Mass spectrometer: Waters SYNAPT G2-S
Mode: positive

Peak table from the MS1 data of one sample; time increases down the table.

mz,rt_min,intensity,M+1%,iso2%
171.978,5.65,1.1e2,-,-
221.161,5.65,1.1e2,-,-
238.123,5.67,3.5e2,-,-
232.928,5.67,2.2e2,-,-
133.086,5.67,1.6e2,-,-
156.077,5.67,1.4e2,-,-
225.912,5.67,1.4e2,-,-
216.099,5.67,1.4e2,-,-
453.208,5.69,2.4e3,16,-
415.252,5.69,2.2e3,18,-
432.279,5.69,2.0e3,21,-
460.311,5.69,1.7e3,27,-
497.256,5.69,9.4e2,23,-
179.126,5.69,4.1e2,-,-
492.300,5.69,3.4e2,-,-
275.887,5.69,1.9e2,-,-
479.243,5.69,1.4e2,-,-
295.194,5.69,1.3e2,-,-
513.230,5.70,3.5e2,27,-
520.332,5.70,2.8e2,-,-
194.951,5.70,2.3e2,-,-
206.916,5.70,1.6e2,-,-
144.995,5.70,1.4e2,-,-
210.980,5.70,1.1e2,-,-
227.103,5.72,2.8e2,-,-
158.971,5.72,1.9e2,-,-
318.052,5.72,1.8e2,-,-
362.240,5.72,1.5e2,-,-
284.891,5.72,1.4e2,-,-
212.919,5.72,1.3e2,-,-
186.923,5.72,1.3e2,-,-
292.072,5.72,1.1e2,-,-
257.967,5.74,4.7e2,-,-
209.944,5.74,2.2e2,-,-
170.963,5.74,1.4e2,-,-
194.940,5.74,1.4e2,-,-
165.990,5.74,1.2e2,-,-
334.222,5.77,7.0e2,25,-
451.215,5.77,4.4e2,-,-
183.095,5.77,2.8e2,-,-
232.943,5.77,1.7e2,-,-
269.918,5.77,1.4e2,-,-
242.923,5.77,1.3e2,-,-
224.926,5.77,1.0e2,-,-
491.318,5.78,3.3e2,-,-
183.913,5.78,3.0e2,-,-
135.044,5.78,2.2e2,-,-
276.896,5.78,2.0e2,-,-
279.864,5.78,1.9e2,-,-
350.185,5.78,1.6e2,-,-
168.955,5.78,1.5e2,-,-
267.129,5.78,1.4e2,-,-
153.003,5.78,1.3e2,-,-
172.998,5.78,1.1e2,-,-
213.160,5.78,1.0e2,-,-
226.954,5.80,4.7e2,-,-
304.211,5.80,3.0e2,-,-
203.939,5.80,1.6e2,-,-
230.142,5.80,1.6e2,-,-
163.000,5.80,1.5e2,-,-
131.085,5.80,1.2e2,-,-
260.186,5.80,1.2e2,-,-
225.913,5.80,1.2e2,-,-
185.115,5.82,2.0e2,-,-
189.000,5.82,1.6e2,-,-
112.052,5.82,1.5e2,-,-
221.163,5.82,1.4e2,-,-
363.047,5.82,1.0e2,-,-
377.177,5.83,4.8e2,-,-
212.919,5.83,1.4e2,-,-
215.978,5.83,1.3e2,-,-
212.965,5.83,1.0e2,-,-
363.198,5.85,5.0e2,-,-
259.150,5.85,3.1e2,-,-
161.132,5.85,1.7e2,-,-
352.192,5.85,1.6e2,-,-
386.275,5.85,1.5e2,-,-
290.923,5.85,1.5e2,-,-
208.957,5.85,1.1e2,-,-
176.972,5.85,1.1e2,-,-
140.068,5.87,1.6e3,-,-
209.949,5.87,3.5e2,-,-
555.299,5.87,3.0e2,-,-
180.947,5.87,1.5e2,-,-
186.964,5.87,1.1e2,-,-
195.967,5.87,1.0e2,-,-
166.959,5.88,4.4e2,-,-
429.239,5.88,3.4e2,-,-
225.110,5.88,1.8e2,-,-
457.039,5.88,1.4e2,-,-
270.887,5.88,1.2e2,-,-
251.162,5.88,1.2e2,-,-
214.012,5.88,1.2e2,-,-
282.135,5.88,1.2e2,-,-
541.283,5.91,9.7e2,30,-
164.128,5.91,3.8e2,-,-
536.327,5.91,3.5e2,-,-
557.258,5.91,3.2e2,-,-
564.360,5.91,2.2e2,-,-
365.104,5.91,1.9e2,-,-
208.134,5.91,1.2e2,-,-
193.084,5.91,1.1e2,-,-
476.307,5.93,2.4e3,24,-
497.235,5.93,2.1e3,20,11
459.280,5.93,1.9e3,32,-
504.337,5.93,1.7e3,18,-
318.227,5.93,4.0e2,-,-
102.970,5.93,1.8e2,-,-
523.271,5.93,1.7e2,-,-
296.903,5.93,1.6e2,-,-
259.893,5.93,1.6e2,-,-
371.227,5.93,1.6e2,-,-
298.878,5.93,1.6e2,-,-
160.967,5.93,1.2e2,-,-
218.939,5.93,1.2e2,-,-
250.900,5.93,1.1e2,-,-
347.859,5.93,1.1e2,-,-
219.898,5.95,4.0e2,-,-
258.150,5.95,1.6e2,-,-
223.989,5.95,1.3e2,-,-
203.052,5.95,1.2e2,-,-
239.959,5.95,1.2e2,-,-
153.959,5.95,1.2e2,-,-
124.956,5.95,1.1e2,-,-
178.990,5.95,1.1e2,-,-
310.936,5.95,1.1e2,-,-
271.115,5.95,1.0e2,-,-
317.049,5.96,7.0e2,-,-
198.000,5.96,5.9e2,-,-
336.238,5.96,1.8e2,-,-
206.154,5.96,1.2e2,-,-
281.051,5.96,1.2e2,-,-
208.912,5.96,1.2e2,-,-
169.088,5.96,1.0e2,-,-
475.325,5.98,3.0e3,31,4
270.919,5.98,1.7e2,-,-
220.935,5.98,1.6e2,-,-
231.123,5.98,1.6e2,-,-
237.937,5.98,1.3e2,-,-
156.890,5.98,1.2e2,-,-
282.906,5.98,1.1e2,-,-
495.241,6.00,5.3e2,-,-
491.300,6.00,5.2e2,28,-
345.151,6.00,3.7e2,-,-
491.320,6.00,2.3e2,-,-
209.943,6.00,2.1e2,-,-
362.239,6.00,1.3e2,-,-
321.152,6.00,1.1e2,-,-
208.984,6.00,1.1e2,-,-
179.063,6.01,1.3e3,16,-
317.120,6.01,3.6e2,-,-
219.936,6.01,2.2e2,-,-
299.921,6.01,1.6e2,-,-
511.214,6.01,1.5e2,-,-
207.946,6.01,1.5e2,-,-
212.125,6.01,1.2e2,-,-
159.023,6.01,1.1e2,-,-
232.073,6.01,1.0e2,-,-
194.116,6.03,1.1e3,19,-
269.913,6.03,2.0e2,-,-
129.979,6.03,1.8e2,-,-
145.990,6.03,1.6e2,-,-
209.116,6.03,1.5e2,-,-
195.967,6.03,1.2e2,-,-
189.002,6.03,9.9e1,-,-
199.996,6.06,3.0e2,-,-
599.322,6.06,2.9e2,-,-
107.951,6.06,2.3e2,-,-
288.923,6.06,2.1e2,-,-
284.894,6.06,1.8e2,-,-
218.867,6.06,1.6e2,-,-
199.942,6.06,1.6e2,-,-
128.019,6.06,1.2e2,-,-
153.067,6.06,1.1e2,-,-
159.100,6.06,1.0e2,-,-
177.957,6.08,3.3e2,-,-
225.911,6.08,1.5e2,-,-
409.185,6.08,1.1e2,-,-
186.964,6.08,1.1e2,-,-
144.992,6.09,1.7e2,-,-
119.049,6.09,1.6e2,-,-
175.131,6.09,1.5e2,-,-
191.918,6.09,1.4e2,-,-
237.940,6.09,1.3e2,-,-
383.211,6.09,1.2e2,-,-
296.908,6.09,1.1e2,-,-
407.225,6.11,9.4e2,17,-
402.270,6.11,3.9e2,-,-
580.355,6.11,3.6e2,-,-
601.282,6.11,3.1e2,-,-
174.985,6.11,3.0e2,-,-
304.148,6.11,2.7e2,-,-
385.243,6.11,2.0e2,-,-
430.300,6.11,1.8e2,-,-
183.933,6.11,1.8e2,-,-
267.131,6.11,1.6e2,-,-
567.299,6.11,1.6e2,-,-
290.088,6.11,1.2e2,-,-
520.331,6.13,3.1e3,20,-
541.261,6.13,2.3e3,30,12
